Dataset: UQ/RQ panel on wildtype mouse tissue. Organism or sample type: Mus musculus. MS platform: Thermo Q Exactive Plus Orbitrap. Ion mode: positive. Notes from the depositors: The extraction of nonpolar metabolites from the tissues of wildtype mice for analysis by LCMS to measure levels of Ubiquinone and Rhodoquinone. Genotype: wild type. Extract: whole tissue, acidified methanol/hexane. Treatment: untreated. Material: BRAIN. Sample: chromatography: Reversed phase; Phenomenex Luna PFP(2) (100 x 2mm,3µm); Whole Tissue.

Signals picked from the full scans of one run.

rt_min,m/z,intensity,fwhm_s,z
0.03,798.547,2.7e4,2,-
0.03,811.508,9.7e4,3,-
0.03,803.571,3.6e4,5,-
0.04,820.529,3.5e4,1,-
0.04,803.553,2.7e4,1,-
0.04,809.587,2.3e4,1,-
0.04,792.951,6.1e4,19,-
0.04,808.573,3.4e4,1,-
0.04,866.477,2.8e4,3,-
0.05,730.551,6.3e4,5,-
0.05,779.565,4.0e4,6,-
0.05,926.522,2.3e4,2,-
0.06,855.542,3.6e4,4,-
0.06,747.621,3.8e4,1,-
0.07,798.536,2.6e4,1,-
0.07,773.521,3.7e4,6,-
0.07,858.511,2.6e4,2,-
0.07,784.577,3.2e4,4,-
0.07,747.608,2.7e4,3,-
0.07,732.600,2.7e4,1,-
0.08,834.603,5.0e4,22,-
0.08,820.527,3.6e4,1,-
0.09,807.569,2.2e4,3,-
0.09,866.460,3.6e4,2,-
0.09,800.033,2.4e4,3,-
0.09,708.505,3.2e4,9,-
0.09,855.529,3.0e4,1,-
0.10,811.507,8.7e4,2,-
0.10,811.530,7.5e4,2,-
0.10,808.572,3.6e4,2,1
0.10,812.635,4.3e4,2,-
0.10,855.546,3.6e4,3,-
0.10,714.543,2.6e4,5,-
0.11,803.555,3.4e4,1,-
0.11,828.541,2.6e4,8,-
0.12,793.042,2.8e4,10,-
0.12,838.531,3.0e4,3,-
0.12,863.535,2.7e4,6,-
0.13,730.542,6.6e4,1,-
0.13,821.615,2.8e4,6,1
0.13,717.533,2.5e4,9,-
0.14,808.016,2.4e4,4,-
0.15,692.526,3.6e4,4,-
0.15,798.546,3.1e4,1,-
0.15,901.555,2.5e4,6,-
0.15,807.562,2.3e4,2,-
0.15,899.498,2.3e4,12,-
0.15,811.529,7.4e4,10,-
0.15,933.527,2.3e4,9,-
0.15,730.556,5.5e4,3,-
0.16,794.256,3.3e4,11,-
0.16,800.038,3.0e4,3,-
0.16,798.523,4.1e4,1,-
0.16,730.547,5.8e4,4,-
0.16,812.636,4.2e4,1,-
0.16,803.570,4.1e4,6,-
0.16,784.578,3.0e4,3,-
0.16,863.527,2.2e4,1,-
0.17,820.606,5.4e4,2,-
0.17,838.529,3.1e4,1,-
0.17,886.560,3.0e4,1,-
0.18,856.526,4.3e4,2,-
0.18,855.545,4.0e4,2,-
0.18,747.621,3.4e4,2,-
0.18,866.475,3.2e4,8,-
0.18,863.540,2.6e4,2,-
0.18,773.526,3.3e4,2,-
0.18,798.517,3.7e4,1,-
0.18,867.491,2.2e4,15,-
0.19,838.506,3.5e4,1,-
0.19,856.516,4.6e4,2,-
0.19,834.510,3.0e4,1,-
0.19,926.520,2.4e4,7,-
0.19,890.461,2.3e4,6,-
0.20,809.586,2.7e4,8,-
0.20,833.518,2.3e4,3,-
0.20,806.568,4.3e4,1,-
0.20,866.460,3.7e4,4,-
0.20,807.515,3.1e4,4,-
0.20,784.574,2.7e4,3,-
0.20,793.042,2.7e4,2,-
0.20,914.458,2.7e4,3,-
0.21,820.607,6.7e4,2,-
0.21,834.507,2.6e4,2,-
0.22,806.545,3.5e4,1,-
0.22,784.586,3.2e4,1,-
0.22,773.516,2.8e4,1,-
0.22,783.568,2.3e4,10,-
0.22,803.562,3.9e4,1,-
0.22,733.617,2.4e4,4,-
0.23,692.530,3.8e4,8,-
0.23,780.559,3.3e4,2,1
0.24,833.516,2.3e4,1,-
0.24,856.526,4.7e4,2,-
0.24,807.523,3.0e4,2,-
0.24,925.517,3.2e4,16,-
0.24,855.558,4.8e4,4,-
0.25,820.629,6.0e4,1,-
0.25,914.442,3.5e4,4,-
0.25,863.524,2.3e4,2,-
0.25,856.519,4.9e4,4,-
0.25,866.475,2.8e4,6,-
0.25,886.551,3.5e4,7,-
0.25,784.587,3.3e4,1,-
0.26,747.619,3.8e4,2,-
0.26,780.569,3.2e4,1,-
0.26,755.553,2.8e4,2,-
0.26,812.636,4.5e4,4,-
0.27,692.525,3.9e4,1,-
0.27,900.545,3.2e4,10,-
0.27,784.576,2.8e4,4,-
0.28,882.516,9.5e4,2,-
0.28,747.598,3.1e4,3,-
0.29,862.508,3.9e4,7,-
0.29,803.574,4.6e4,2,-
0.29,773.527,2.8e4,10,-
0.29,828.534,2.6e4,3,-
0.29,941.480,3.8e4,10,-
0.31,855.554,3.9e4,1,-
0.31,807.518,3.2e4,1,-
0.31,834.510,3.0e4,1,-
0.31,838.508,4.1e4,4,-
0.31,692.527,4.0e4,3,-
0.31,822.478,3.4e4,10,-
0.31,780.560,3.6e4,1,-
0.32,812.635,4.4e4,2,-
0.32,806.525,4.4e4,1,-
0.32,800.535,3.9e4,9,-
0.32,780.573,3.2e4,3,-
0.32,908.522,5.9e4,8,-
0.32,803.585,3.7e4,3,-
0.33,886.559,3.8e4,2,-
0.33,809.598,2.9e4,1,-
0.33,832.247,2.3e4,10,-
0.33,784.586,3.7e4,3,-
0.34,805.559,2.8e4,2,-
0.34,914.460,2.7e4,9,-
0.34,858.486,2.7e4,4,-
0.34,929.589,2.6e4,1,-
0.34,784.574,2.5e4,2,-
0.35,822.465,3.2e4,1,-
0.35,860.539,4.4e4,2,-
0.35,808.017,3.6e4,11,-
0.36,800.032,4.4e4,12,-
0.36,862.520,2.7e4,4,-
0.36,806.505,5.6e4,2,-
0.36,828.531,2.6e4,5,-
0.36,890.462,2.4e4,10,-
0.37,780.572,4.2e4,3,-
0.37,869.481,3.1e4,8,-
0.37,941.472,3.5e4,1,-
0.37,821.629,3.1e4,1,-
0.37,820.605,5.2e4,1,-
0.37,824.479,2.2e4,4,1
0.38,838.509,4.6e4,5,-
0.38,793.043,2.4e4,2,-
0.38,834.511,3.3e4,3,-
0.38,886.562,3.6e4,2,-
0.39,730.552,4.5e4,3,-
0.39,861.532,3.2e4,5,-
0.39,929.596,3.5e4,6,-
0.39,866.473,2.8e4,6,-
0.40,866.456,3.3e4,1,-
0.40,882.516,8.5e4,2,-
0.40,805.558,2.4e4,2,-
0.40,747.588,5.0e4,7,-
0.40,855.578,3.8e4,1,-
0.40,733.626,3.6e4,3,-
0.41,886.561,3.8e4,1,-
0.42,730.552,4.7e4,1,-
0.42,800.524,3.9e4,2,-
0.42,856.521,6.0e4,9,-
0.42,823.482,2.9e4,11,-
0.42,828.522,2.6e4,1,-
0.42,768.930,2.5e4,3,3
0.42,868.477,6.1e4,16,1
0.42,860.530,5.5e4,4,-
0.42,852.502,6.5e4,23,-
0.42,855.563,3.7e4,1,-
0.42,867.485,2.3e4,8,-
0.43,850.482,3.6e4,5,-
0.43,787.468,2.5e4,4,-
0.43,808.574,6.0e4,16,-
0.44,756.566,3.7e4,1,-
0.44,800.537,4.1e4,1,-
0.44,877.518,3.0e4,1,-
0.44,848.475,3.3e4,2,-
0.45,772.549,7.4e4,4,-
0.45,828.537,2.9e4,3,-
0.45,722.513,2.9e4,4,-
0.45,929.756,5.6e4,1,-
0.45,856.557,4.7e4,1,-
0.46,783.570,3.6e4,2,-
0.46,692.525,4.3e4,8,-
0.46,908.535,4.2e4,2,-
0.46,906.599,3.8e4,2,-
0.46,836.624,4.0e4,1,-
0.47,893.590,6.8e4,1,-
0.47,793.864,6.2e4,2,-
0.47,665.468,2.3e4,2,-
